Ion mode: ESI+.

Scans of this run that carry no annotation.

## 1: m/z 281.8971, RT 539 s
201.053; 10 / 202.052; 25 / 202.109; 7 / 203.053; 8 / 203.070; 34 / 205.016; 10
208.213; 4 / 208.879; 12 / 210.926; 5 / 214.005; 19 / 216.998; 8 / 219.057; 13
220.060; 14 / 221.094; 6 / 222.935; 10 / 225.130; 10 / 238.053; 10 / 243.108; 7
245.187; 14 / 250.179; 64 / 250.220; 12 / 253.114; 7 / 263.089; 7 / 278.123; 10
279.089; 30 / 280.097; 100 / 280.185; 23 / 280.231; 11

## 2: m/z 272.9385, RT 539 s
195.133; 13 / 196.959; 15 / 202.922; 18 / 205.005; 19 / 205.047; 30 / 210.193; 24
212.050; 18 / 225.055; 100 / 225.070; 24 / 225.130; 21 / 226.090; 30 / 226.172; 7
227.029; 10 / 231.044; 19 / 231.083; 29 / 231.107; 12 / 245.050; 21 / 250.888; 20
254.197; 7 / 255.169; 16 / 256.097; 11 / 256.276; 22 / 260.921; 8

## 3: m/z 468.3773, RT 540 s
196.950; 12 / 204.912; 14 / 206.969; 9 / 223.077; 11 / 226.953; 28 / 239.148; 9
241.935; 9 / 245.115; 23 / 262.921; 24 / 263.930; 14 / 272.941; 10 / 272.954; 9
275.198; 10 / 283.173; 100 / 284.181; 29 / 288.922; 18 / 319.900; 10 / 322.880; 11
330.245; 16 / 330.907; 24 / 330.919; 15 / 331.923; 9 / 353.908; 13 / 360.980; 9
379.840; 9 / 396.106; 9 / 451.353; 14 / 466.258; 18

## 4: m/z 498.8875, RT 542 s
198.957; 7 / 201.188; 3 / 208.884; 4 / 216.924; 6 / 225.050; 13 / 226.053; 4
226.952; 100 / 285.179; 4 / 293.035; 4 / 294.041; 4 / 294.877; 4 / 294.930; 4
294.935; 6 / 361.014; 4 / 361.029; 3 / 362.890; 3 / 362.896; 5 / 362.928; 13
364.940; 4 / 487.814; 4

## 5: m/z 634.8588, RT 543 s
198.956; 30 / 200.949; 10 / 225.047; 23 / 225.064; 14 / 226.951; 95 / 234.927; 11
238.898; 10 / 294.920; 25 / 294.944; 13 / 294.955; 10 / 301.218; 8 / 306.886; 11
318.849; 8 / 340.953; 9 / 361.026; 15 / 362.927; 100 / 362.979; 13 / 375.995; 8
390.840; 9 / 397.862; 18 / 416.871; 12 / 430.898; 14 / 430.915; 36 / 450.790; 8
457.874; 12 / 457.889; 9 / 512.831; 10 / 587.013; 8

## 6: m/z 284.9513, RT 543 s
208.076; 38 / 208.185; 22 / 215.931; 44 / 216.090; 56 / 220.058; 22 / 220.935; 40
224.788; 20 / 224.956; 76 / 226.181; 48 / 237.157; 64 / 239.158; 62 / 241.084; 50
241.871; 20 / 242.913; 24 / 243.108; 22 / 245.120; 52 / 249.112; 50 / 250.178; 58
251.175; 100 / 251.199; 36 / 252.178; 38 / 266.269; 42 / 266.289; 36 / 268.131; 28
270.162; 50 / 272.285; 28

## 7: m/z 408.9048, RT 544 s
195.122; 100 / 195.139; 31 / 195.177; 23 / 196.128; 14 / 198.960; 12 / 203.094; 11
204.958; 27 / 206.978; 11 / 207.104; 12 / 218.885; 12 / 226.954; 18 / 235.930; 12
244.923; 16 / 273.927; 16 / 279.181; 14 / 288.920; 21 / 296.974; 12 / 308.843; 12
311.038; 14 / 317.907; 13 / 319.995; 14 / 323.183; 13 / 340.931; 18 / 374.885; 12
379.033; 26 / 380.914; 16 / 396.944; 12 / 407.381; 12

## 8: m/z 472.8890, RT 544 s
200.950; 100 / 200.971; 7 / 201.014; 10 / 215.900; 11 / 220.935; 7 / 225.165; 8
226.060; 9 / 226.946; 42 / 226.955; 33 / 256.928; 7 / 268.898; 18 / 270.973; 12
285.173; 7 / 294.918; 24 / 294.931; 10 / 328.910; 7 / 329.051; 8 / 336.092; 9
336.926; 11 / 339.025; 7 / 354.016; 9 / 364.437; 8 / 374.927; 13 / 410.911; 7
429.096; 7 / 444.796; 13 / 470.336; 11 / 471.335; 12

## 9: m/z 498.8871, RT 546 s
201.859; 5 / 205.211; 4 / 225.054; 16 / 226.951; 100 / 226.978; 6 / 227.959; 5
238.155; 3 / 247.060; 4 / 283.173; 8 / 284.179; 5 / 292.864; 3 / 292.918; 3
294.937; 6 / 295.945; 4 / 296.848; 4 / 336.816; 4 / 359.211; 3 / 360.915; 3
360.936; 4 / 361.031; 12 / 362.030; 4 / 362.925; 14 / 371.317; 4 / 384.854; 6
393.936; 3 / 400.894; 4 / 423.922; 3 / 430.914; 5

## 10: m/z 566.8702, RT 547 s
200.950; 8 / 216.922; 9 / 220.936; 6 / 225.057; 13 / 226.952; 100 / 227.955; 5
247.035; 5 / 270.958; 5 / 286.944; 6 / 288.924; 8 / 294.886; 5 / 294.935; 21
302.921; 5 / 310.945; 6 / 361.013; 8 / 361.036; 7 / 362.025; 7 / 362.039; 6
362.860; 7 / 362.901; 6 / 362.928; 57 / 362.959; 6 / 363.917; 6 / 363.933; 8
371.240; 6 / 430.833; 7 / 430.911; 10 / 431.924; 6

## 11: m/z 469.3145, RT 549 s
195.884; 17 / 204.913; 28 / 226.949; 29 / 227.962; 27 / 239.150; 16 / 242.927; 17
253.863; 24 / 274.929; 16 / 283.176; 100 / 283.187; 88 / 283.209; 17 / 303.048; 18
303.929; 19 / 307.996; 16 / 315.175; 19 / 325.910; 17 / 325.938; 16 / 335.912; 16
336.799; 18 / 361.026; 16 / 384.043; 18 / 403.762; 20 / 408.893; 17 / 412.974; 17
413.260; 22 / 413.276; 19 / 425.372; 16 / 463.852; 16

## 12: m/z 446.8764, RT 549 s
208.954; 23 / 226.952; 100 / 242.917; 24 / 242.932; 44 / 243.932; 23 / 246.940; 28
254.886; 26 / 254.981; 24 / 288.925; 26 / 292.692; 29 / 292.925; 23 / 296.966; 23
298.955; 48 / 311.960; 23 / 329.060; 27 / 335.029; 32 / 335.208; 28 / 342.974; 25
361.911; 25 / 367.322; 26 / 376.920; 37 / 379.088; 27 / 403.940; 28 / 404.002; 30
405.949; 29 / 413.419; 24 / 428.238; 25 / 430.889; 39

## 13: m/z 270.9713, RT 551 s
195.156; 23 / 197.103; 20 / 204.955; 20 / 210.077; 15 / 210.944; 21 / 211.061; 19
213.130; 38 / 214.137; 24 / 217.050; 10 / 221.053; 24 / 223.200; 28 / 225.053; 100
225.093; 13 / 230.918; 10 / 237.183; 17 / 237.739; 7 / 237.760; 9 / 238.171; 15
239.087; 18 / 251.090; 23 / 252.102; 20 / 256.271; 17 / 269.139; 19 / 269.157; 12
269.295; 16

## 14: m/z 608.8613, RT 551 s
198.957; 19 / 200.953; 37 / 200.967; 13 / 220.931; 12 / 224.939; 10 / 225.052; 12
226.951; 100 / 226.969; 24 / 259.010; 9 / 267.098; 10 / 272.948; 10 / 288.918; 16
290.922; 9 / 293.063; 12 / 333.118; 10 / 336.799; 14 / 336.928; 56 / 379.011; 9
402.904; 11 / 404.905; 27 / 410.966; 13 / 414.872; 11 / 424.905; 12 / 472.823; 10
472.904; 15 / 472.924; 12 / 484.837; 11 / 568.728; 10

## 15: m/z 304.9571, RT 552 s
199.169; 23 / 202.972; 21 / 203.090; 18 / 205.999; 19 / 206.974; 16 / 210.120; 24
213.112; 24 / 213.915; 20 / 214.926; 17 / 215.113; 15 / 217.154; 21 / 222.063; 15
224.082; 20 / 227.184; 16 / 228.987; 21 / 231.873; 27 / 235.956; 18 / 236.886; 18
236.970; 18 / 245.118; 100 / 246.959; 17 / 249.939; 21 / 254.886; 20 / 259.242; 17
276.151; 17 / 285.023; 23 / 285.299; 16 / 288.125; 21

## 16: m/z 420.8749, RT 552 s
200.951; 15 / 204.960; 24 / 210.182; 17 / 216.923; 100 / 218.080; 15 / 221.942; 15
225.055; 23 / 226.952; 79 / 227.963; 21 / 247.173; 15 / 254.959; 18 / 254.976; 20
267.903; 17 / 282.992; 19 / 284.927; 15 / 288.915; 27 / 290.880; 19 / 293.044; 26
294.886; 15 / 300.992; 19 / 322.971; 38 / 323.973; 20 / 346.989; 17 / 354.160; 17
355.007; 30 / 362.872; 15 / 394.991; 16 / 419.351; 17

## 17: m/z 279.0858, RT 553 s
199.042; 7 / 201.042; 58 / 201.056; 31 / 201.109; 11 / 201.922; 13 / 202.048; 22
203.074; 20 / 210.999; 9 / 213.054; 12 / 218.037; 8 / 218.066; 12 / 219.058; 100
219.080; 9 / 219.176; 19 / 220.039; 11 / 220.062; 31 / 221.088; 10 / 222.935; 12
223.953; 10 / 226.059; 7 / 236.036; 8 / 237.034; 7 / 237.081; 11 / 246.101; 7
249.206; 8 / 250.178; 11 / 259.210; 10 / 277.144; 13

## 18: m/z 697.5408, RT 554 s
200.951; 18 / 213.163; 16 / 220.935; 25 / 225.051; 44 / 226.952; 100 / 237.161; 13
238.982; 13 / 251.179; 34 / 253.189; 22 / 254.934; 14 / 262.923; 18 / 284.960; 25
288.918; 15 / 293.229; 18 / 303.229; 17 / 308.894; 15 / 342.895; 18 / 377.302; 23
377.318; 33 / 382.899; 14 / 403.074; 18 / 430.906; 20 / 443.781; 14 / 491.885; 14
559.833; 16 / 561.117; 15 / 623.971; 14 / 674.986; 19

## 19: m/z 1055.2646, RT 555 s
216.923; 8 / 221.084; 14 / 225.041; 23 / 226.055; 9 / 226.949; 79 / 239.094; 68
241.101; 9 / 281.052; 21 / 295.108; 16 / 299.042; 13 / 299.063; 79 / 300.067; 11
355.071; 100 / 356.065; 50 / 357.071; 17 / 359.020; 20 / 359.031; 16 / 360.041; 9
362.930; 14 / 415.033; 19 / 416.035; 12 / 419.008; 12 / 429.082; 26 / 430.095; 14
430.898; 8 / 430.920; 11 / 503.108; 18 / 1055.264; 17

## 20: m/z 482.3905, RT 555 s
199.993; 20 / 200.948; 30 / 209.120; 18 / 225.055; 30 / 226.946; 57 / 226.956; 77
229.914; 17 / 232.907; 21 / 239.151; 26 / 275.902; 22 / 278.971; 18 / 283.173; 100
284.181; 31 / 286.967; 29 / 288.151; 22 / 301.805; 35 / 328.957; 20 / 344.893; 21
345.084; 19 / 346.980; 19 / 387.989; 18 / 413.980; 20 / 414.254; 20 / 443.030; 18
444.881; 20 / 465.389; 29 / 466.393; 22 / 480.395; 22

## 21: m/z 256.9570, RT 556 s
200.017; 73 / 201.140; 52 / 202.085; 61 / 203.005; 58 / 204.924; 76 / 205.187; 100
211.079; 88 / 212.161; 94 / 214.052; 85 / 215.039; 33 / 215.092; 85 / 217.976; 27
223.058; 61 / 223.129; 36 / 223.166; 58 / 233.912; 33 / 237.124; 82 / 240.091; 64
240.269; 79 / 247.173; 33 / 255.145; 79

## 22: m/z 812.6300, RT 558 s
197.080; 100 / 200.958; 18 / 206.196; 10 / 225.049; 7 / 226.952; 70 / 232.893; 7
235.099; 7 / 237.109; 12 / 244.107; 8 / 249.114; 8 / 263.123; 11 / 263.138; 7
265.158; 9 / 271.115; 9 / 288.923; 12 / 294.931; 6 / 362.925; 14 / 397.855; 6
399.256; 11 / 418.906; 6 / 430.911; 9 / 444.843; 7 / 455.894; 6 / 496.889; 8
605.832; 7 / 612.876; 14 / 676.849; 6 / 796.636; 12

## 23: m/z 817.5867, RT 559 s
198.959; 20 / 200.952; 12 / 226.950; 100 / 227.957; 9 / 242.922; 12 / 262.917; 7
271.093; 11 / 271.107; 13 / 272.946; 23 / 325.104; 8 / 361.221; 8 / 362.924; 12
365.750; 9 / 378.904; 11 / 396.886; 9 / 408.922; 9 / 413.908; 8 / 436.993; 10
447.924; 11 / 476.878; 8 / 530.993; 8 / 540.871; 10 / 546.992; 12 / 599.490; 10
693.195; 8 / 698.598; 8 / 753.001; 8 / 776.931; 8

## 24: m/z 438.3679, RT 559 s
200.034; 9 / 201.188; 12 / 211.210; 10 / 216.928; 15 / 224.212; 10 / 225.055; 24
226.951; 19 / 228.952; 10 / 232.903; 26 / 239.150; 100 / 240.150; 42 / 242.979; 20
244.950; 24 / 253.133; 13 / 258.885; 9 / 288.923; 14 / 294.899; 16 / 300.899; 10
301.222; 21 / 301.864; 10 / 304.900; 19 / 306.938; 10 / 322.895; 10 / 342.983; 10
371.169; 16 / 373.124; 10 / 376.910; 11 / 384.049; 10

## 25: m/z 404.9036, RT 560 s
195.122; 96 / 200.952; 100 / 200.977; 23 / 206.155; 23 / 209.107; 24 / 210.905; 35
216.996; 29 / 221.176; 23 / 225.057; 26 / 245.108; 24 / 267.925; 23 / 271.982; 29
277.883; 25 / 284.930; 32 / 284.968; 25 / 285.082; 33 / 286.881; 30 / 288.993; 24
304.078; 26 / 308.130; 24 / 327.005; 29 / 334.917; 25 / 337.964; 23 / 339.155; 23
346.077; 26 / 353.155; 23 / 379.017; 24 / 386.690; 32

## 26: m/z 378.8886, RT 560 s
195.122; 100 / 196.122; 25 / 199.091; 21 / 200.951; 21 / 203.094; 21 / 206.884; 23
208.885; 95 / 226.900; 26 / 226.954; 28 / 232.916; 25 / 236.902; 22 / 240.013; 27
248.921; 21 / 250.088; 43 / 251.177; 21 / 259.915; 23 / 265.865; 23 / 278.925; 39
283.956; 24 / 296.934; 24 / 308.969; 29 / 317.907; 24 / 335.276; 24 / 337.977; 91
340.097; 36 / 346.889; 21 / 348.916; 23 / 377.344; 24

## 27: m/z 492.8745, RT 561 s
198.962; 8 / 218.924; 8 / 220.950; 16 / 221.940; 8 / 226.954; 20 / 272.945; 10
278.997; 9 / 288.922; 100 / 295.178; 8 / 304.882; 12 / 329.810; 8 / 382.943; 8
400.873; 9 / 412.175; 9 / 416.903; 8 / 422.816; 9 / 423.789; 9 / 424.952; 8
426.801; 8 / 427.073; 8 / 437.998; 18 / 438.967; 8 / 446.840; 8 / 466.000; 23
469.420; 9 / 487.836; 8 / 490.810; 11 / 490.832; 8

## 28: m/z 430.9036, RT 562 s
225.049; 18 / 226.052; 3 / 226.951; 100 / 226.973; 13 / 227.955; 4 / 293.041; 5
362.862; 3 / 371.154; 3

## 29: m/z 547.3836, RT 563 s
225.051; 6 / 226.952; 25 / 226.970; 17 / 228.954; 9 / 229.017; 6 / 247.048; 7
254.978; 9 / 270.983; 7 / 274.183; 8 / 274.883; 10 / 305.140; 100 / 305.202; 8
306.148; 36 / 307.010; 7 / 322.888; 6 / 323.150; 42 / 324.146; 15 / 345.049; 6
346.935; 7 / 352.911; 9 / 377.980; 6 / 435.042; 7 / 471.794; 7 / 479.101; 6
489.812; 11 / 489.855; 7 / 522.061; 12 / 545.754; 6

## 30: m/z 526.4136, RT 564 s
198.958; 12 / 200.953; 12 / 204.911; 9 / 208.923; 9 / 225.051; 30 / 226.952; 48
226.990; 9 / 231.134; 10 / 275.891; 12 / 295.335; 10 / 327.206; 100 / 327.243; 9
327.267; 12 / 334.937; 10 / 341.038; 8 / 352.802; 9 / 358.892; 9 / 361.055; 16
376.880; 8 / 387.883; 11 / 394.836; 10 / 402.852; 8 / 419.251; 9 / 422.891; 10
446.814; 9 / 459.828; 9 / 505.393; 9 / 523.601; 12
